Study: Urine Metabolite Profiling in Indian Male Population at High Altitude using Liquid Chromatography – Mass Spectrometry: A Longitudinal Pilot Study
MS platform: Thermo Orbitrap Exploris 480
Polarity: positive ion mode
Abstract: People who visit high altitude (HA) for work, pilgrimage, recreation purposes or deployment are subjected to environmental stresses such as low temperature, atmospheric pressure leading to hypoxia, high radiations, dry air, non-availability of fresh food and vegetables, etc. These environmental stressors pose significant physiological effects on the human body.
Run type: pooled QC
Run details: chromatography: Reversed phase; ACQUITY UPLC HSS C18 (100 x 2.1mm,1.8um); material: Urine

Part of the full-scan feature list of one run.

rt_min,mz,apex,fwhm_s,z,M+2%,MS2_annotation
1.26,183.0845,3.7e7,7,1,-,
1.27,136.0757,4.6e7,6,1,-,
1.29,240.1091,5.5e7,4,1,-,Dihydrobiopterin; C9H13N5O3 [M+H]+
1.32,114.0661,3.9e8,14,-,-,
1.32,159.1492,3.0e7,4,1,-,
1.34,222.0795,5.4e7,6,1,3,C8H16NO4S+
1.34,300.1554,5.2e7,6,1,-,
1.34,385.1290,3.2e7,5,1,5,
1.35,132.1019,1.9e8,7,1,-,C6H14NO2+
1.35,208.0638,8.1e7,12,-,-,C7H14NO4S+
1.35,166.0723,6.4e7,4,1,-,C6H8N5O+
1.37,365.1742,3.3e7,11,1,5,
1.37,112.0505,3.3e7,6,-,-,
1.37,258.1085,2.7e7,7,1,7,
1.37,238.0935,2.6e7,6,1,4,
1.39,170.0923,7.3e8,6,1,1,C7H12N3O2+
1.39,114.0661,3.4e8,21,-,-,
1.40,276.1441,1.2e8,17,1,1,
1.40,248.0588,4.9e7,5,1,-,C9H14NO5S+
1.40,121.0648,4.4e7,5,1,-,
1.40,100.0757,3.6e7,6,1,-,
1.42,177.1022,5.2e7,6,1,-,C10H12N2O [M+H]+
1.48,147.0474,1.1e8,4,-,-,C6H11O2S+
1.48,262.0380,9.4e7,9,1,4,
1.48,227.1754,6.4e7,7,1,-,
1.48,523.0687,3.9e7,7,1,8,
1.48,182.0812,3.6e7,10,-,-,Tyrosine; C9H11NO3 [M+H]+
1.48,179.1179,2.6e7,6,1,-,
1.50,241.1547,9.7e7,38,1,1,C12H21N2O3+
1.50,245.1608,4.4e7,6,1,-,C10H21N4O3+
1.53,147.0474,2.0e8,9,1,4,C6H11O2S+
1.53,164.0740,1.7e8,13,1,4,C6H14NO2S+
1.53,261.0982,3.2e7,6,1,-,
1.56,174.1236,4.1e8,10,1,3,C7H16N3O2+
1.56,175.1270,3.1e7,10,1,-,
1.63,114.0662,2.2e8,5,-,-,
1.63,218.1387,4.7e7,7,1,-,
1.65,271.0925,2.8e7,6,1,-,
1.66,146.0811,8.6e7,11,1,-,
1.66,234.0430,4.4e7,6,1,5,C8H12NO5S+
1.71,217.1182,3.5e8,5,1,1,2;5-Bis(acetylamino)pentanoic acid; C9H16N2O4 [M+H]+
1.71,199.1077,4.9e7,5,1,-,
1.71,380.1850,3.1e7,6,1,4,
1.71,175.0865,2.4e7,5,1,-,
1.73,221.0920,1.6e8,6,1,1,C11H13N2O3+
1.73,203.0815,9.7e7,7,1,-,C11H11N2O2+
1.73,437.2032,5.7e7,6,1,3,
1.73,112.0756,2.6e7,3,1,-,
1.74,229.1544,1.9e9,8,1,1,
1.74,268.1040,1.4e8,6,1,1,C10H13N5O4 [M+H]+
1.74,260.1492,5.1e7,12,1,-,CAR 5:1;O; C12H21NO5 [M+H]+
1.74,239.1002,3.9e7,10,1,-,
1.76,199.1077,5.0e7,5,1,-,
1.77,151.0614,2.5e7,5,1,6,
1.79,220.0638,7.0e7,7,1,4,C8H14NO4S+
1.79,130.0498,6.8e7,7,1,-,
1.81,447.1069,4.3e7,9,1,4,C17H23N2O10S+
1.82,153.0658,3.8e8,4,-,-,C7H9N2O2+
1.82,114.0661,1.9e8,5,-,-,
1.82,154.0498,1.1e8,6,1,1,
1.86,300.0570,4.8e7,10,1,9,
1.86,232.1291,3.8e7,4,1,-,
1.87,153.0658,7.3e8,5,1,-,C7H9N2O2+
1.89,232.1291,5.2e7,8,1,-,
1.90,262.1648,1.7e8,8,1,1,CAR 5:0;O; C12H23NO5 [M+H]+
1.92,114.0661,1.8e8,13,-,-,
1.92,184.0603,1.5e8,4,1,1,
1.94,222.0794,2.6e7,7,1,5,C8H16NO4S+
1.95,257.1132,1.0e8,7,1,1,
1.95,166.0498,4.3e7,5,1,-,
1.97,127.0389,2.8e7,6,1,-,
1.97,200.0917,2.6e7,5,1,-,
1.99,174.1488,4.3e7,8,1,-,C9H20NO2+
2.00,189.1233,1.1e8,6,1,-,C8H17N2O3+
2.00,172.0968,6.0e7,7,1,-,C8H14NO3+
2.02,130.0498,6.2e7,5,-,-,
2.03,114.0661,1.8e8,14,-,-,
2.03,241.1547,1.6e8,9,1,1,C12H21N2O3+
2.07,220.0637,3.7e8,4,1,5,C8H14NO4S+
2.07,330.0598,3.8e7,6,1,-,
2.07,269.1496,2.4e7,7,1,-,
2.08,242.0458,7.5e7,6,1,5,
2.10,130.0498,4.0e8,5,1,1,
2.10,152.0706,1.1e8,3,1,-,C8H10NO2+
2.10,247.1288,4.5e7,22,1,-,
2.10,182.0672,2.7e7,7,1,-,
2.11,509.1627,3.8e7,5,1,4,
2.13,217.1183,2.5e7,4,-,-,
2.15,350.0847,4.5e7,17,-,-,
2.16,328.1026,2.4e8,14,1,2,Acetaminophen glucuronide; C14H17NO8 [M+H]+
2.16,230.1387,5.5e7,12,1,-,
2.16,153.0739,2.7e7,11,-,-,
2.18,388.1349,6.9e8,14,1,2,C15H22N3O9+
2.18,152.0705,3.1e8,6,1,1,C8H10NO2+
2.18,271.0924,2.4e8,8,1,1,C11H15N2O6+
2.18,345.1292,1.6e8,14,1,2,C14H17NO8 [M+NH4]+
2.18,655.1976,1.0e8,11,1,8,C28H35N2O16+
2.18,217.1182,5.0e7,4,1,-,
2.20,441.1617,2.9e7,14,1,4,
2.21,114.0662,1.5e8,5,-,-,
2.21,366.0586,2.4e7,17,1,-,
2.24,288.1442,4.5e7,21,1,-,C13H22NO6+
2.24,167.0563,2.7e7,7,1,3,
2.32,183.1128,7.5e7,5,1,1,C9H15N2O2+
2.36,245.1496,3.9e7,11,1,-,
2.39,254.1611,1.9e8,6,1,-,
2.39,120.0807,6.0e7,3,-,-,
2.39,222.0794,2.5e7,3,-,-,C8H16NO4S+
2.41,493.1818,3.6e7,8,1,4,
2.41,209.0921,3.6e7,8,1,-,Kynurenine; C10H12N2O3 [M+H]+
2.45,166.0861,5.6e8,7,1,1,
2.45,367.1498,2.8e8,10,1,2,
2.45,120.0807,1.9e8,4,1,-,
2.45,222.0794,1.0e8,5,1,5,C8H16NO4S+
2.45,130.0498,4.4e7,9,1,-,
2.47,167.0896,5.5e7,9,1,-,
2.49,120.0808,1.8e8,4,1,-,
2.54,114.0661,1.5e8,10,-,-,
2.60,100.0756,2.7e7,3,-,-,
2.60,153.0407,2.6e7,7,1,-,
2.65,100.0757,6.7e7,8,1,-,
2.71,241.0931,1.2e8,7,1,1,C9H13N4O4+
2.71,242.0772,4.1e7,7,1,1,
2.73,114.0662,1.5e8,4,-,-,
2.84,211.0713,3.3e7,4,-,-,C9H11N2O4+
2.86,303.0710,7.8e7,13,1,2,
2.91,211.0713,7.8e7,9,1,-,C9H11N2O4+
2.91,167.0563,6.8e7,7,1,-,C6H7N4O2+
2.92,170.0447,6.5e7,9,1,1,C7H7NO4 [M+H]+
2.97,166.0723,3.1e7,4,1,-,
2.97,154.0499,2.9e7,34,-,-,C7H8NO3+
3.04,298.1145,1.4e8,8,1,1,
3.04,166.0723,9.3e7,6,1,-,
3.04,248.0223,3.6e7,7,1,5,C8H10NO6S+
3.09,114.0662,1.3e8,4,-,-,
3.12,114.0661,1.4e8,17,-,-,
3.12,217.1183,2.4e7,5,1,-,C9H17N2O4+
3.13,151.0614,2.7e7,3,-,-,C6H7N4O+
3.23,271.0746,3.6e8,9,1,4,C11H15N2O4S+
3.23,151.0614,2.0e8,9,-,-,C6H7N4O+
3.23,114.0662,1.3e8,4,1,-,
3.23,283.1036,7.1e7,9,1,1,C11H15N4O5+
3.23,553.1711,3.5e7,7,1,5,
3.23,158.0812,3.0e7,14,1,-,C7H12NO3+
3.23,565.2000,2.7e7,7,1,6,
3.28,114.0661,1.3e8,7,-,-,
3.31,100.0757,4.0e7,7,1,-,
3.31,158.0270,2.6e7,9,1,4,
3.36,250.0935,3.3e7,8,1,-,
3.36,160.0968,2.6e7,11,1,-,C7H14NO3+
3.36,245.0955,2.5e7,11,1,5,
3.38,114.0661,1.3e8,6,-,-,
3.39,227.1027,4.3e7,5,-,-,PyroGlu-Pro; C10H14N2O4 [M+H]+
3.46,100.0757,4.0e7,10,-,-,C5H10NO+
3.51,227.1026,9.4e7,7,1,1,PyroGlu-Pro; C10H14N2O4 [M+H]+
3.55,114.0661,1.2e8,6,-,-,
3.55,232.0274,8.5e7,4,-,-,C8H9NO5S [M+H]+
3.60,298.1146,5.3e7,6,1,-,
3.60,166.0723,3.7e7,5,1,-,
3.60,120.0444,2.7e7,4,-,-,
3.62,232.0274,1.1e8,14,1,5,C8H9NO5S [M+H]+
3.64,255.0976,6.5e7,8,1,-,C11H15N2O5+
3.65,195.0764,8.6e7,7,1,1,C9H10N2O3 [M+H]+
3.65,154.0611,5.7e7,6,1,-,C6H8N3O2+
3.65,120.0444,4.9e7,6,1,-,
3.65,286.1034,4.7e7,6,1,-,
3.70,290.1598,2.1e8,7,1,1,CAR 6:1;O2; C13H23NO6 [M+H]+
3.72,251.0775,2.4e7,5,1,-,C10H11N4O4+
3.73,208.1332,8.6e7,8,1,-,Phenylalanine betaine; C12H17NO2 [M+H]+
3.75,232.1542,1.1e9,6,1,1,CAR 4:0; C11H21NO4 [M+H]+
3.75,220.1179,1.5e8,7,1,2,pantothenic acid; C9H17NO5 [M+H]+
3.75,326.1459,9.6e7,4,1,-,
3.76,281.1131,2.5e8,7,1,1,C13H17N2O5+
3.78,413.1239,1.1e8,5,1,4,C15H21N6O6S+
3.83,152.0706,2.8e8,6,1,-,C8H10NO2+
3.83,153.0739,2.7e7,5,1,17,
3.85,121.0284,1.1e8,4,1,-,
3.86,290.1598,1.3e8,9,-,-,CAR 6:1;O2; C13H23NO6 [M+H]+
3.86,196.0604,8.7e7,7,1,1,C9H10NO4+
3.89,182.0811,1.2e8,5,1,-,C9H12NO3+
3.89,121.0284,9.8e7,5,1,-,
3.89,375.1400,5.3e7,5,1,3,C15H23N2O9+
3.91,418.1456,1.5e8,5,1,2,C16H24N3O10+
3.91,247.1289,1.0e8,10,1,1,C10H19N2O5+
3.91,274.1650,3.0e7,10,1,-,CAR 6:1;O; C13H23NO5 [M+H]+
3.91,604.2348,2.8e7,5,1,7,
3.96,114.0661,1.2e8,6,-,-,
3.98,269.1496,8.9e7,5,1,-,C13H21N2O4+
3.98,178.0896,3.4e7,6,1,5,C7H16NO2S+
3.98,161.0631,2.9e7,6,1,5,C7H13O2S+
3.99,305.0867,1.1e8,8,1,-,C12H17O9+
3.99,129.0546,4.6e7,4,1,-,
3.99,392.1554,4.0e7,4,1,-,C16H26NO10+
3.99,435.1612,3.5e7,5,1,-,C17H27N2O11+
4.04,129.0546,3.4e7,5,-,-,
4.06,419.1299,5.6e7,7,1,3,C16H23N2O11+
4.06,318.1912,4.8e7,5,1,-,CAR 8:1;O2; C15H27NO6 [M+H]+
4.07,302.1598,1.6e8,6,1,2,CAR 7:2;O2; C14H23NO6 [M+H]+
4.07,376.1240,7.8e7,7,1,3,C15H22NO10+
4.07,274.1187,7.0e7,5,1,-,C14H15N3O3 [M+H]+
